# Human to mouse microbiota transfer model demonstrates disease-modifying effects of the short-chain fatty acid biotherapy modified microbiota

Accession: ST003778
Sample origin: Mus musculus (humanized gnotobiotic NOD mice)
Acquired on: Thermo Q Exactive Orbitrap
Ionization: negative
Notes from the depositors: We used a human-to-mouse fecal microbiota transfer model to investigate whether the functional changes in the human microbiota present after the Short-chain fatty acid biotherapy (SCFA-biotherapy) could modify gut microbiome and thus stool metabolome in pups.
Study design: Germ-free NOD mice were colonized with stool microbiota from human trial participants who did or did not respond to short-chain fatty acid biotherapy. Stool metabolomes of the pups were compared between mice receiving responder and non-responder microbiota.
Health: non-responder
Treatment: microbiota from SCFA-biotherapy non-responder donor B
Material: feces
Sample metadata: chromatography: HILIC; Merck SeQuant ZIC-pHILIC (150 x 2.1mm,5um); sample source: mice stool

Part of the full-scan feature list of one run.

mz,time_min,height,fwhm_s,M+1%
575.467,3.10,3.3e6,16,-
466.307,3.11,1.3e7,15,22
493.335,3.11,9.2e6,14,31
479.319,3.11,6.0e6,14,35
491.319,3.11,4.2e6,19,-
461.248,3.13,6.1e6,17,51
465.303,3.16,4.1e7,16,-
573.451,3.16,7.1e6,14,47
477.303,3.16,5.5e6,17,-
593.478,3.16,4.4e6,16,43
507.313,3.17,5.4e6,18,-
337.311,3.20,4.6e6,13,28
445.331,3.20,4.1e6,10,-
567.462,3.20,3.8e6,15,-
481.298,3.22,5.7e6,13,-
483.313,3.27,3.6e6,8,-
309.280,3.28,3.5e7,49,25
329.249,3.28,2.8e7,41,26
311.295,3.28,6.0e6,45,-
327.233,3.30,1.8e8,53,-
306.251,3.30,3.6e6,12,-
495.309,3.30,3.3e6,11,-
92.066,3.34,3.4e6,5,-
279.274,3.36,1.6e7,28,-
281.280,3.37,1.2e7,25,-
279.265,3.39,2.5e7,46,-
304.236,3.39,1.5e7,40,-
281.299,3.39,7.2e6,9,-
281.207,3.39,6.5e6,21,-
564.505,3.39,6.0e6,23,-
279.191,3.40,1.3e7,18,-
493.293,3.40,9.9e6,15,-
328.236,3.42,4.9e7,43,-
609.507,3.42,1.1e7,14,-
637.537,3.42,9.8e6,22,-
557.455,3.42,6.4e6,14,-
265.217,3.42,5.6e6,14,-
187.097,3.42,5.0e6,22,-
283.265,3.43,1.1e8,60,24
561.488,3.43,4.5e7,15,36
559.472,3.43,4.2e7,16,-
635.524,3.43,2.5e7,33,44
633.509,3.43,2.5e7,44,-
257.239,3.43,1.9e7,53,-
295.264,3.43,9.5e6,19,-
211.134,3.43,5.7e6,7,-
279.232,3.45,3.7e9,53,20
281.248,3.45,1.6e9,56,21
255.233,3.45,9.8e8,52,-
303.233,3.45,6.1e7,37,-
301.217,3.45,4.3e7,42,-
563.502,3.45,1.4e7,17,-
300.262,3.45,1.2e7,22,-
537.486,3.45,1.2e7,14,-
307.264,3.45,1.1e7,47,-
343.228,3.45,9.0e6,12,-
331.264,3.45,7.4e6,22,-
483.272,3.45,6.9e6,12,-
467.276,3.45,6.2e6,27,-
309.222,3.45,6.1e6,38,-
389.246,3.45,5.5e6,12,-
277.217,3.46,2.9e8,41,-
456.355,3.46,4.4e6,5,-
295.227,3.48,7.7e7,27,-
267.233,3.48,2.8e7,30,17
279.283,3.48,2.3e7,16,-
269.249,3.48,1.6e7,31,-
305.249,3.48,1.6e7,33,-
560.475,3.48,1.5e7,18,-
634.511,3.48,1.3e7,18,-
533.457,3.48,5.5e6,6,-
256.236,3.49,1.8e8,51,-
253.217,3.49,1.0e8,36,21
227.201,3.49,5.8e7,21,15
378.174,3.49,2.2e7,14,-
535.472,3.49,1.8e7,18,48
302.220,3.49,1.2e7,19,-
281.215,3.49,1.1e7,17,-
281.290,3.49,7.0e6,7,-
299.259,3.51,4.3e7,26,-
279.207,3.51,2.2e7,48,-
392.153,3.51,1.8e7,16,24
509.288,3.51,6.0e6,25,-
275.201,3.51,5.5e6,12,-
241.217,3.52,1.3e8,48,19
278.220,3.52,5.4e7,50,-
293.212,3.52,2.9e7,18,21
296.231,3.52,1.4e7,33,-
378.137,3.52,9.5e6,16,-
315.127,3.52,7.5e6,17,-
297.243,3.54,7.7e7,42,25
322.117,3.54,1.1e7,13,-
551.303,3.54,5.3e6,23,-
92.066,3.54,3.9e6,18,-
379.177,3.55,4.9e6,25,-
568.300,3.58,6.2e6,18,-
322.618,3.58,4.7e6,6,-
396.184,3.60,1.5e7,16,-
394.168,3.60,1.3e7,21,-
213.186,3.60,7.9e6,11,-
